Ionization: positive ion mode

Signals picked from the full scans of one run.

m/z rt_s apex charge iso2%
685.137 910 9.7e0 - -
696.623 910 8.8e0 - -
186.982 910 6.2e1 - -
522.505 910 4.6e1 - -
534.499 910 3.9e1 - -
551.535 910 2.6e1 - -
445.309 910 1.1e1 - -
313.275 911 4.9e1 1 -
539.201 911 4.2e1 - -
117.963 911 3.1e1 - -
633.606 911 2.7e1 - -
110.019 911 2.7e1 - -
579.576 911 2.5e1 - -
100.962 911 2.5e1 - -
558.503 911 2.4e1 - -
621.602 911 2.3e1 - -
357.273 911 1.5e1 - -
158.973 911 1.4e1 - -
582.592 911 3.5e1 - -
581.576 911 2.3e1 - -
677.683 911 1.6e1 - -
102.130 911 1.3e1 - -
510.505 912 5.3e1 - -
590.571 912 3.4e1 - -
494.467 912 3.3e1 - -
512.510 912 3.1e1 - -
659.627 912 1.5e1 - -
468.284 912 9.1e0 - -
182.964 912 6.3e1 - -
624.638 912 3.6e1 - -
256.913 912 3.1e1 - -
593.585 912 2.6e1 - -
692.705 912 2.0e1 - -
102.511 912 1.4e1 - -
124.964 912 1.3e1 - -
273.164 912 9.1e0 - -
465.262 913 6.0e1 - -
142.994 913 3.6e1 - -
662.659 913 3.5e1 - -
146.982 913 2.6e1 - -
467.276 913 1.7e1 - -
569.593 913 1.7e1 - -
639.126 913 1.5e1 - -
696.639 913 1.3e1 - -
618.597 913 4.2e1 1 -
596.612 913 3.5e1 - -
579.564 913 3.5e1 - -
656.604 913 2.1e1 - -
577.547 913 2.0e1 - -
101.967 913 2.0e1 - -
494.820 913 1.9e1 - -
675.667 913 1.7e1 - -
704.696 913 1.6e1 - -
543.200 913 1.3e1 - -
546.503 914 4.6e1 - -
562.528 914 4.1e1 - -
482.464 914 3.3e1 - -
544.483 914 2.1e1 - -
603.566 914 1.8e1 - -
522.500 914 5.2e1 - -
507.275 914 4.3e1 - -
526.532 914 4.2e1 - -
606.600 914 4.1e1 - -
496.484 914 3.4e1 - -
453.784 914 3.1e1 - -
484.486 914 2.7e1 - -
661.641 914 2.4e1 - -
635.625 914 2.1e1 - -
183.964 914 1.4e1 - -
136.029 914 1.2e1 - -
571.492 914 1.2e1 - -
512.404 914 8.1e0 - -
313.269 915 6.2e1 - -
636.634 915 3.4e1 - -
498.507 915 2.7e1 - -
525.524 915 2.5e1 - -
246.883 915 1.6e1 - -
590.560 915 4.7e1 - -
622.625 915 3.7e1 - -
507.469 915 2.2e1 - -
595.617 915 2.2e1 - -
357.255 915 1.6e1 - -
207.019 915 1.2e1 - -
564.552 916 5.5e1 - -
549.524 916 2.3e1 - -
494.812 916 2.1e1 - -
484.378 916 1.2e1 - -
534.500 916 5.3e1 - -
482.472 916 2.7e1 - -
454.437 916 1.3e1 - -
634.630 917 4.8e1 - -
632.621 917 4.1e1 - -
544.496 917 1.9e1 - -
689.679 917 1.7e1 - -
149.026 917 1.0e1 - -
592.579 917 5.2e1 - -
554.570 917 4.4e1 - -
539.546 917 2.7e1 - -
567.576 917 2.5e1 - -
663.477 917 1.2e1 - -
510.512 918 3.3e1 - -
530.477 918 2.0e1 - -
492.464 918 1.9e1 - -
696.670 918 1.7e1 - -
504.442 918 1.3e1 - -
117.961 918 2.7e1 - -
158.987 918 1.8e1 - -
536.518 919 5.2e1 - -
101.010 919 4.3e1 - -
616.584 919 2.7e1 - -
555.562 919 1.9e1 - -
422.375 919 1.3e1 - -
144.982 919 6.2e1 - -
145.959 919 5.4e1 - -
593.275 919 5.4e1 - -
223.990 919 4.9e1 - -
672.625 919 2.4e1 - -
536.527 920 5.5e1 - -
576.555 920 5.3e1 - -
540.548 920 4.9e1 - -
138.981 920 4.7e1 - -
498.496 920 2.8e1 - -
539.197 920 2.7e1 3 -
617.585 920 2.3e1 - -
518.469 920 2.3e1 - -
380.337 920 1.8e1 - -
597.617 920 1.6e1 - -
113.961 920 1.2e1 - -
165.992 920 4.6e1 - -
652.663 920 2.5e1 - -
663.662 920 2.2e1 - -
716.205 920 1.3e1 - -
429.315 920 1.3e1 - -
560.517 921 3.8e1 - -
660.636 921 3.4e1 - -
623.632 921 2.3e1 - -
441.323 921 2.3e1 - -
634.637 921 5.0e1 - -
549.527 921 2.2e1 - -
550.532 922 6.3e1 - -
313.274 922 5.6e1 - -
590.559 922 4.5e1 - -
496.482 922 4.5e1 - -
523.507 922 2.8e1 - -
656.623 922 2.4e1 - -
542.555 922 2.2e1 - -
680.708 922 1.9e1 - -
464.418 922 1.1e1 - -
562.537 922 5.8e1 1 -
313.270 922 5.3e1 - -
101.509 922 5.2e1 - -
284.915 922 4.5e1 - -
512.517 922 3.5e1 - -
579.561 922 2.8e1 - -
572.519 922 2.5e1 - -
680.691 922 2.3e1 - -
528.413 922 1.8e1 - -
639.144 922 1.7e1 - -
468.451 922 1.7e1 - -
185.992 922 1.5e1 - -
566.565 923 6.0e1 - -
145.957 923 5.6e1 - -
526.524 923 5.3e1 - -
580.580 923 5.1e1 - -
578.570 923 5.0e1 - -
676.664 923 4.1e1 - -
244.893 923 1.7e1 - -
729.662 923 1.0e1 - -
594.602 923 5.4e1 - -
636.643 923 5.3e1 - -
508.482 923 4.3e1 - -
575.528 923 3.6e1 - -
650.654 923 3.6e1 - -
544.482 923 2.2e1 - -
481.455 923 1.3e1 - -
574.532 924 4.9e1 - -
156.995 924 2.4e1 - -
480.454 924 2.3e1 - -
570.602 924 2.0e1 - -
167.987 924 2.3e1 - -
559.503 924 1.5e1 - -
136.020 924 1.2e1 - -
137.968 924 1.0e1 - -
554.560 925 5.5e1 - -
620.616 925 5.1e1 - -
624.638 925 3.9e1 - -
505.252 925 3.7e1 - -
506.480 925 3.1e1 - -
593.584 925 3.0e1 - -
103.959 925 2.4e1 - -
649.656 925 2.2e1 - -
615.566 925 1.8e1 - -
629.567 925 1.6e1 - -
590.570 925 5.4e1 - -
617.590 925 3.1e1 - -
605.576 925 3.1e1 - -
607.594 925 2.7e1 - -
341.262 925 7.5e0 - -
576.559 926 5.3e1 - -
560.520 926 4.8e1 - -
632.609 926 4.2e1 - -
537.523 926 3.2e1 - -
628.590 926 3.0e1 - -
182.191 926 1.6e1 - -
313.277 926 5.5e1 - -
510.505 926 4.5e1 - -
591.570 926 3.4e1 - -
630.597 926 3.3e1 - -
688.677 926 3.1e1 - -
586.536 926 2.8e1 - -
927.243 926 2.4e1 - -
117.963 926 2.0e1 - -
602.571 927 4.1e1 - -
579.570 927 4.1e1 - -
142.993 927 3.3e1 - -
553.552 927 3.2e1 - -
539.529 927 3.1e1 - -
138.981 927 3.1e1 - -
589.560 927 2.5e1 - -
286.910 927 2.1e1 - -
583.598 927 2.1e1 - -
698.657 927 1.7e1 - -
472.478 927 1.0e1 - -
137.965 927 9.1e0 - -
666.672 927 3.0e1 - -
619.589 927 2.6e1 - -
608.612 928 5.9e1 1 -
660.646 928 3.8e1 - -
715.193 928 2.2e1 - -
744.721 928 1.2e1 - -
638.650 929 3.6e1 - -
654.621 929 2.4e1 - -
645.606 929 2.0e1 - -
113.519 929 1.7e1 - -
534.512 929 3.8e1 - -
505.262 929 2.8e1 - -
256.912 929 1.9e1 - -
505.456 929 1.4e1 - -
674.648 930 3.6e1 - -
470.467 930 1.9e1 - -
429.327 930 1.6e1 - -
618.593 930 5.7e1 - -
508.489 930 3.6e1 - -
453.791 930 2.7e1 - -
599.530 930 2.4e1 - -
684.645 930 2.0e1 - -
726.692 930 1.4e1 - -
604.584 931 5.8e1 - -
223.991 931 3.9e1 - -
546.501 931 3.5e1 - -
528.544 931 1.7e1 - -
144.987 931 5.4e1 - -
644.606 931 3.1e1 - -
583.489 931 1.0e1 - -
636.634 932 6.4e1 - -
510.499 932 5.4e1 1 -
498.497 932 3.8e1 - -
579.561 932 3.8e1 - -
595.599 932 3.7e1 - -
614.560 932 3.5e1 - -
664.680 932 3.2e1 - -
532.490 932 2.8e1 - -
537.528 932 2.3e1 - -
597.627 932 1.9e1 - -
467.286 932 1.5e1 - -
520.485 932 3.9e1 - -
623.615 932 3.2e1 - -
512.517 932 3.2e1 - -
643.596 932 2.5e1 - -
603.555 932 2.4e1 - -
685.653 932 1.9e1 - -
102.126 932 1.3e1 - -
564.558 933 6.4e1 - -
507.274 933 5.3e1 - -
634.629 933 5.1e1 - -
551.538 933 4.3e1 - -
660.639 933 3.9e1 - -
607.592 933 3.5e1 - -
670.613 933 2.8e1 - -
117.962 933 2.2e1 - -
669.626 933 2.1e1 - -
456.453 933 1.3e1 - -
621.611 933 3.4e1 - -
549.519 933 3.1e1 - -
686.670 933 2.4e1 - -
615.565 933 2.3e1 - -
507.477 933 1.6e1 - -
380.341 933 1.3e1 - -
731.698 933 1.0e1 - -
709.715 933 8.1e0 - -
522.505 934 5.9e1 - -
593.580 934 3.5e1 - -
506.477 934 2.8e1 - -
700.693 934 2.2e1 - -
716.191 934 1.7e1 - -
485.503 934 1.5e1 - -
543.574 934 8.9e0 - -
606.603 934 5.7e1 - -
646.625 934 4.8e1 - -
528.554 934 2.5e1 - -
758.553 934 2.3e1 - -
679.699 934 2.2e1 - -
707.706 934 2.0e1 - -
186.979 935 4.5e1 - -
520.496 935 3.4e1 - -
541.548 935 3.0e1 - -
494.473 935 2.9e1 - -
612.650 935 2.2e1 - -
583.601 935 1.9e1 - -
102.131 935 1.6e1 - -
136.026 935 1.5e1 - -
424.368 935 1.5e1 - -
105.956 935 9.2e0 - -
620.618 935 5.7e1 - -
553.552 935 3.8e1 - -
656.613 935 2.8e1 - -
712.659 935 2.3e1 - -
478.436 935 1.5e1 - -
596.620 936 4.3e1 - -
574.521 936 3.7e1 - -
635.629 936 3.4e1 - -
537.520 936 3.3e1 - -
714.700 936 2.2e1 2 -
657.621 936 2.0e1 - -
726.670 936 1.5e1 - -
509.347 936 7.6e0 - -
579.574 936 3.9e1 - -
678.690 936 3.9e1 - -
688.660 936 3.2e1 - -
504.450 936 2.0e1 - -
514.533 936 1.6e1 - -
720.749 936 1.6e1 - -
454.434 936 1.5e1 - -
170.097 936 1.0e1 - -
664.673 937 4.7e1 - -
621.621 937 3.7e1 - -
182.191 937 2.6e1 - -
497.501 937 1.4e1 - -
394.362 937 9.2e0 - -
748.761 937 7.1e0 - -
602.564 937 3.6e1 - -
725.674 937 9.4e0 - -
662.671 938 4.5e1 - -
429.405 938 3.3e1 - -
246.883 938 1.4e1 - -
505.446 938 1.4e1 - -
697.647 938 1.3e1 - -
105.957 938 1.0e1 - -
648.640 938 5.2e1 - -
567.571 938 3.8e1 - -
539.529 938 3.1e1 - -
686.653 938 2.9e1 - -
518.473 938 2.7e1 - -
641.621 938 1.8e1 - -
286.909 938 1.6e1 - -
568.571 939 6.0e1 - -
313.267 939 4.7e1 - -
498.508 939 3.8e1 - -
672.645 939 3.6e1 - -
542.550 939 2.4e1 - -
584.515 939 2.0e1 - -
715.196 939 2.0e1 - -
634.625 939 5.8e1 - -
540.550 939 5.4e1 - -
660.638 939 4.3e1 - -
690.699 939 3.0e1 - -
509.473 939 1.7e1 - -
562.545 940 5.4e1 - -
512.522 940 4.2e1 - -
663.656 940 2.7e1 - -
535.491 940 2.3e1 - -
468.441 940 2.2e1 - -
110.020 940 1.5e1 - -
472.484 940 1.4e1 - -
340.352 940 1.3e1 - -
645.605 940 2.7e1 - -
625.622 940 2.3e1 - -
447.233 940 9.1e0 - -
616.584 941 5.9e1 - -
582.593 941 5.6e1 - -
551.530 941 4.2e1 - -
526.532 941 4.0e1 - -
718.723 941 2.5e1 - -
730.724 941 1.6e1 - -
662.654 941 4.0e1 - -
520.483 941 3.6e1 - -
452.412 941 1.8e1 - -
171.149 941 1.0e1 - -
768.715 942 8.1e0 - -
644.612 942 4.2e1 - -
607.593 942 4.0e1 - -
394.354 942 1.3e1 - -
716.194 942 1.0e1 - -
125.973 942 8.1e0 - -
624.635 943 6.0e1 - -
602.573 943 4.5e1 - -
223.990 943 3.8e1 - -
589.554 943 3.7e1 - -
482.478 943 2.8e1 - -
583.589 943 2.6e1 - -
